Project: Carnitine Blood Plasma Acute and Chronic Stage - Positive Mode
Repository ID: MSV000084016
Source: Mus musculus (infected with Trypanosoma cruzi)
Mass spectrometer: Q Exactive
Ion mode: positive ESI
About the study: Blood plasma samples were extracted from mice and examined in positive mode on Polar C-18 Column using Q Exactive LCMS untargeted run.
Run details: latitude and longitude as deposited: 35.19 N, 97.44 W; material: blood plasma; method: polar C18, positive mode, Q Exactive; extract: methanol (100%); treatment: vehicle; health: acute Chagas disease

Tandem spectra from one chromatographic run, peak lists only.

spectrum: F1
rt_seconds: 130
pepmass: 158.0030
mz_array: [125.003, 97.008, 106.992, 78.998, 111.969, 148.019, 130.008, 112.076, 158.003]
intensity_array: [1000, 661, 636, 264, 43, 31, 29, 27, 26]

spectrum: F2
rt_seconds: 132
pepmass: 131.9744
mz_array: [122.019, 99.004, 86.097, 97.008, 78.998, 90.904, 80.993, 104.009, 60.987, 107.951, 72.930, 125.961]
intensity_array: [1000, 558, 213, 122, 66, 47, 47, 37, 31, 24, 21, 20]

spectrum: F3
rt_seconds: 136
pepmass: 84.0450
mz_array: [84.045, 56.050, 72.028]
intensity_array: [1000, 197, 7]

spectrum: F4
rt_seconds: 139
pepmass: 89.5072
mz_array: [87.005, 72.938, 72.081, 77.999, 55.935, 72.045, 71.930, 74.998]
intensity_array: [1000, 247, 201, 164, 52, 35, 24, 24]

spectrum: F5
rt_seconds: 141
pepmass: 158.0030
mz_array: [125.003, 97.008, 106.992, 78.998, 112.076, 148.019, 130.008, 158.003, 111.969, 116.962]
intensity_array: [1000, 656, 633, 239, 33, 32, 30, 25, 23, 21]

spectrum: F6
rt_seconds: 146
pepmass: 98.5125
mz_array: [87.005, 56.966, 77.999, 72.938, 96.010, 90.948, 70.066, 71.050]
intensity_array: [1000, 631, 166, 131, 103, 83, 71, 40]

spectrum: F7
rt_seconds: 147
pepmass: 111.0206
mz_array: [88.005, 97.010, 77.013, 56.966, 79.000, 87.004, 83.061, 106.015]
intensity_array: [1000, 558, 53, 37, 36, 35, 25, 23]

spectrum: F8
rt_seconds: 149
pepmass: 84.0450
mz_array: [84.045, 56.050]
intensity_array: [1000, 197]

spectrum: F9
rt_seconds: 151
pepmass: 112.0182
mz_array: [89.002, 98.008, 70.942, 77.013, 70.958, 84.081, 88.953, 88.005, 56.966, 70.066, 79.997, 97.010, 107.013, 68.008, 84.045, 86.018, 56.050, 88.969]
intensity_array: [1000, 550, 115, 68, 63, 51, 49, 44, 41, 39, 34, 31, 31, 27, 24, 24, 23, 22]

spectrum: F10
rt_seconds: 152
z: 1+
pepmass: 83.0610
mz_array: [83.061, 71.030, 55.055, 56.050]
intensity_array: [1000, 154, 145, 47]

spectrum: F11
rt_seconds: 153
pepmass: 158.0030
mz_array: [125.003, 106.992, 97.008, 78.998, 130.008, 148.019, 158.003, 112.076, 120.024, 116.961]
intensity_array: [1000, 666, 658, 254, 47, 40, 33, 28, 23, 23]

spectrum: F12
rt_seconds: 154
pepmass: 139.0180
mz_array: [56.966, 115.970, 79.950, 121.040, 97.065, 83.050, 97.992, 93.070, 95.050, 69.070, 97.960, 111.056, 116.002, 128.951, 113.964, 111.044, 94.036, 93.045]
intensity_array: [1000, 199, 84, 84, 48, 46, 38, 36, 32, 31, 30, 27, 26, 26, 26, 24, 23, 20]

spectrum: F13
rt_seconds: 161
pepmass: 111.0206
mz_array: [88.005, 97.010, 79.000, 56.966, 77.013, 87.004, 83.061]
intensity_array: [1000, 558, 37, 36, 31, 24, 23]

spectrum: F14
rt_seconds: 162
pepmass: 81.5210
mz_array: [56.966, 79.055, 79.018, 53.039]
intensity_array: [1000, 92, 46, 30]

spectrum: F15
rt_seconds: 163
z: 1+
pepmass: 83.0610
mz_array: [83.061, 55.055, 71.030, 53.900, 53.029]
intensity_array: [1000, 161, 133, 24, 23]

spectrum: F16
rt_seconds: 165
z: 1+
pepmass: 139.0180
mz_array: [56.966, 115.970, 79.949, 97.992, 121.040, 97.065, 55.935, 95.050, 69.070, 93.070, 83.050, 56.935, 91.055]
intensity_array: [1000, 215, 87, 49, 45, 42, 28, 28, 27, 27, 25, 21, 21]

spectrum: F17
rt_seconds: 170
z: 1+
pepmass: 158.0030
mz_array: [125.003, 97.008, 106.992, 78.998, 130.008, 148.018, 158.003, 112.076, 75.936, 120.024, 116.962, 60.987, 134.972]
intensity_array: [1000, 688, 648, 244, 50, 47, 30, 30, 30, 28, 24, 20, 20]

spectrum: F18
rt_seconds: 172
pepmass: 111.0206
mz_array: [88.005, 97.010, 77.014, 106.015, 78.999, 56.965, 83.061, 68.008]
intensity_array: [1000, 554, 48, 38, 36, 29, 27, 20]

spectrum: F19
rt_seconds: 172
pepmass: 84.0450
mz_array: [84.045, 56.050, 69.485]
intensity_array: [1000, 203, 12]

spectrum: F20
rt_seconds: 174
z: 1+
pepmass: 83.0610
mz_array: [83.061, 55.055, 71.030, 77.893, 50.952]
intensity_array: [1000, 139, 38, 28, 24]

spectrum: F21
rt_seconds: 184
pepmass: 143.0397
mz_array: [120.024, 97.008, 78.998, 138.034, 102.013, 69.034, 60.987, 118.967, 125.023, 97.029]
intensity_array: [1000, 368, 130, 123, 98, 64, 58, 50, 47, 23]

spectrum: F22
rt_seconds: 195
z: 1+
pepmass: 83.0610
mz_array: [83.061, 55.055, 62.993]
intensity_array: [1000, 93, 42]

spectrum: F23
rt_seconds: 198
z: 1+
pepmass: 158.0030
mz_array: [125.003, 97.008, 106.992, 78.998, 130.008, 148.019, 75.936, 116.961, 120.024, 134.972, 112.076, 158.003, 115.964, 60.987]
intensity_array: [1000, 699, 679, 252, 69, 68, 50, 43, 40, 34, 33, 30, 24, 22]

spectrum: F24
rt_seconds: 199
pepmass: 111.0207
mz_array: [88.005, 97.010, 56.966, 78.999, 77.013, 106.015]
intensity_array: [1000, 537, 44, 39, 35, 27]

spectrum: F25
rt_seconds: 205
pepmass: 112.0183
mz_array: [89.002, 98.008, 77.013, 79.997, 88.005, 70.958, 107.013, 97.010, 84.081, 70.942, 70.066, 100.012, 56.966, 68.008]
intensity_array: [1000, 640, 59, 53, 49, 42, 36, 36, 33, 29, 28, 24, 22, 20]

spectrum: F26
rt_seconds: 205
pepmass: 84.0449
mz_array: [84.045, 56.050]
intensity_array: [1000, 199]

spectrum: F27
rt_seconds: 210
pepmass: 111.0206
mz_array: [88.005, 97.010, 106.015, 78.999, 77.013, 56.965, 57.935]
intensity_array: [1000, 584, 41, 40, 33, 32, 26]

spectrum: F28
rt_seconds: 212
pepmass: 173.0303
mz_array: [122.019, 150.014, 132.004, 99.004, 149.980, 173.030, 107.951, 148.977, 130.967, 131.969, 145.035, 89.940, 104.009, 72.938, 80.993, 97.008, 125.961, 149.941]
intensity_array: [1000, 975, 399, 332, 94, 92, 84, 79, 78, 74, 59, 54, 51, 50, 49, 45, 44, 40]

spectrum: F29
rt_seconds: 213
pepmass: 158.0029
mz_array: [125.003, 97.008, 106.992, 78.998, 130.008, 148.018, 116.961, 134.972, 75.936, 120.024, 112.076, 74.938, 158.003, 93.946, 115.964, 60.987]
intensity_array: [1000, 680, 653, 242, 77, 76, 57, 52, 48, 41, 38, 31, 29, 26, 26, 22]

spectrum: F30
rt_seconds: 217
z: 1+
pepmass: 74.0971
mz_array: [74.097, 56.050, 57.034, 57.071]
intensity_array: [1000, 375, 136, 28]

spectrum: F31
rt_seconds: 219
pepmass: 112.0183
mz_array: [89.002, 98.008, 88.005, 70.958, 77.013, 79.997, 107.013, 97.010, 56.965, 70.066, 84.081]
intensity_array: [1000, 599, 64, 42, 42, 35, 33, 24, 22, 22, 21]

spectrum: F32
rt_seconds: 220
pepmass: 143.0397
mz_array: [120.024, 97.008, 78.998, 138.034, 102.013, 69.034, 118.968, 125.023, 60.987, 55.055]
intensity_array: [1000, 314, 152, 150, 125, 106, 93, 76, 62, 20]

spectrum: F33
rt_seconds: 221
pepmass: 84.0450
mz_array: [84.045, 56.050]
intensity_array: [1000, 190]

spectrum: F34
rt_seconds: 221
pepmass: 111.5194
mz_array: [88.005, 89.002, 97.010, 98.008, 77.013, 56.966, 78.999, 106.016, 79.997]
intensity_array: [1000, 578, 564, 358, 74, 52, 42, 37, 21]

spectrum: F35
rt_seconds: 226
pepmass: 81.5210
mz_array: [56.966, 79.055, 54.035, 53.039]
intensity_array: [1000, 310, 99, 80]

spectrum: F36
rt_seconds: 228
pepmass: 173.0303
mz_array: [122.019, 150.014, 132.004, 99.004, 149.980, 173.030, 148.977, 107.951, 130.967, 131.968, 145.035, 104.009, 89.940, 125.961, 72.938, 149.941, 80.993, 97.008]
intensity_array: [1000, 984, 408, 301, 106, 97, 74, 74, 72, 68, 67, 54, 50, 45, 41, 38, 38, 36]

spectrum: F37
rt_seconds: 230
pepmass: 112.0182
mz_array: [89.002, 98.008, 77.013, 88.005, 79.997, 97.010, 100.011, 107.013, 70.958, 70.066, 100.957]
intensity_array: [1000, 561, 52, 42, 34, 27, 27, 25, 25, 21, 20]

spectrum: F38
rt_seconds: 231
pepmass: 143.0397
mz_array: [120.024, 97.008, 138.034, 102.013, 78.997, 118.968, 69.034, 125.023, 60.987, 55.055, 97.065]
intensity_array: [1000, 300, 158, 148, 130, 87, 70, 69, 50, 25, 23]

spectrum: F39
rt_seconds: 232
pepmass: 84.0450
mz_array: [84.045, 56.050]
intensity_array: [1000, 198]

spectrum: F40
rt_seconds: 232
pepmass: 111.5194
mz_array: [88.005, 97.010, 89.002, 98.008, 77.014, 106.015, 100.012, 56.966, 57.936]
intensity_array: [1000, 550, 492, 267, 58, 35, 34, 33, 30]

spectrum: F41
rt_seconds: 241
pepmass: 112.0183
mz_array: [89.002, 98.008, 88.005, 97.010, 107.013, 77.013, 79.997, 100.011]
intensity_array: [1000, 558, 48, 35, 32, 31, 27, 26]

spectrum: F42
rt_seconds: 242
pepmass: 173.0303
mz_array: [122.019, 150.014, 132.004, 99.004, 173.030, 149.980, 148.977, 130.967, 131.969, 107.951, 145.035, 104.009, 89.940, 80.993, 125.961, 72.938, 97.008, 90.948]
intensity_array: [1000, 982, 397, 319, 113, 92, 80, 73, 72, 63, 63, 55, 47, 44, 39, 39, 36, 31]

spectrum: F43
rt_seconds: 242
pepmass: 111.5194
mz_array: [88.005, 89.002, 97.010, 98.008, 100.012, 106.015, 77.013, 56.966]
intensity_array: [1000, 605, 571, 331, 42, 39, 39, 32]

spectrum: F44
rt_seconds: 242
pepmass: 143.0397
mz_array: [120.024, 97.008, 78.998, 138.034, 118.968, 102.013, 125.023, 69.034, 60.987, 55.055, 97.065, 72.082, 97.029, 97.076, 98.060, 69.071, 83.049]
intensity_array: [1000, 358, 178, 159, 148, 121, 112, 107, 71, 32, 32, 25, 24, 22, 21, 20, 20]

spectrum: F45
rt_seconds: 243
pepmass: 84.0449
mz_array: [84.045, 56.050]
intensity_array: [1000, 186]

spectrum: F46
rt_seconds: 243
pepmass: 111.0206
mz_array: [88.005, 97.010, 79.000, 106.015]
intensity_array: [1000, 553, 34, 33]

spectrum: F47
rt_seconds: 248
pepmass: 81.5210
mz_array: [56.966, 79.055, 54.035, 53.039]
intensity_array: [1000, 333, 97, 67]

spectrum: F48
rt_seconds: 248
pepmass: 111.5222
mz_array: [88.005, 97.010, 89.002, 98.008, 77.013, 100.012, 106.015, 79.000, 57.936, 56.966]
intensity_array: [1000, 513, 495, 279, 52, 44, 34, 30, 29, 23]

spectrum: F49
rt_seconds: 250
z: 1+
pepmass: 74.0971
mz_array: [74.097, 56.050, 57.034, 57.071]
intensity_array: [1000, 323, 129, 20]

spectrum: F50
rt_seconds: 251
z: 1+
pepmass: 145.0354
mz_array: [122.019, 97.008, 145.035, 121.966, 78.998, 60.987, 99.044, 62.930, 104.009, 140.030, 84.960]
intensity_array: [1000, 109, 105, 85, 73, 40, 36, 35, 34, 33, 23]

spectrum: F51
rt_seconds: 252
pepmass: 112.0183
mz_array: [89.002, 98.008, 88.005, 97.010, 79.997, 100.011, 77.013, 107.013, 112.018, 70.958]
intensity_array: [1000, 616, 51, 34, 34, 32, 31, 25, 23, 23]

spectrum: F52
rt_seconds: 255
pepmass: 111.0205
mz_array: [88.005, 97.010, 78.999, 106.016, 57.936, 100.012]
intensity_array: [1000, 558, 35, 34, 24, 21]

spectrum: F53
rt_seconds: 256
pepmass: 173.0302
mz_array: [122.019, 150.014, 132.004, 99.004, 173.030, 149.979, 145.035, 131.968, 130.967, 107.951, 148.977, 104.009, 80.993, 89.940, 97.008, 72.938, 125.961, 90.948]
intensity_array: [1000, 970, 436, 324, 122, 91, 91, 77, 73, 69, 68, 62, 52, 48, 38, 35, 34, 30]

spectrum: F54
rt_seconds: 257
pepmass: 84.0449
mz_array: [84.045, 56.050, 70.045]
intensity_array: [1000, 195, 7]

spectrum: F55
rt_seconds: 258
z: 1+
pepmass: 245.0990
mz_array: [245.101, 173.058, 230.079, 156.012, 230.007, 172.074, 173.082, 172.050, 229.072, 201.078]
intensity_array: [1000, 431, 125, 19, 19, 18, 18, 11, 10, 9]

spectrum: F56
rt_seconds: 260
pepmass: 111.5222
mz_array: [88.005, 89.002, 97.010, 98.008, 78.999, 100.012, 79.997, 77.013, 107.013, 57.936, 106.015, 70.974, 56.965]
intensity_array: [1000, 565, 538, 318, 36, 33, 30, 27, 26, 26, 26, 22, 21]

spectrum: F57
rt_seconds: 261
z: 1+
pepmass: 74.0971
mz_array: [74.097, 56.050, 57.034, 57.071]
intensity_array: [1000, 310, 128, 20]

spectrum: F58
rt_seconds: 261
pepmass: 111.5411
mz_array: [88.005, 89.002, 97.010, 98.008, 78.999, 100.012, 106.015, 79.997, 71.020, 57.935]
intensity_array: [1000, 997, 607, 587, 56, 46, 39, 37, 32, 31]

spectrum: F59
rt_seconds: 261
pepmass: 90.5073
mz_array: [72.081, 56.966, 70.066]
intensity_array: [1000, 441, 73]

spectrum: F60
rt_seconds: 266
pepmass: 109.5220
mz_array: [87.005, 77.999, 96.010, 98.014, 74.998, 72.938, 67.055, 86.007, 82.066, 90.948, 71.941]
intensity_array: [1000, 131, 127, 90, 71, 45, 37, 34, 34, 28, 26]
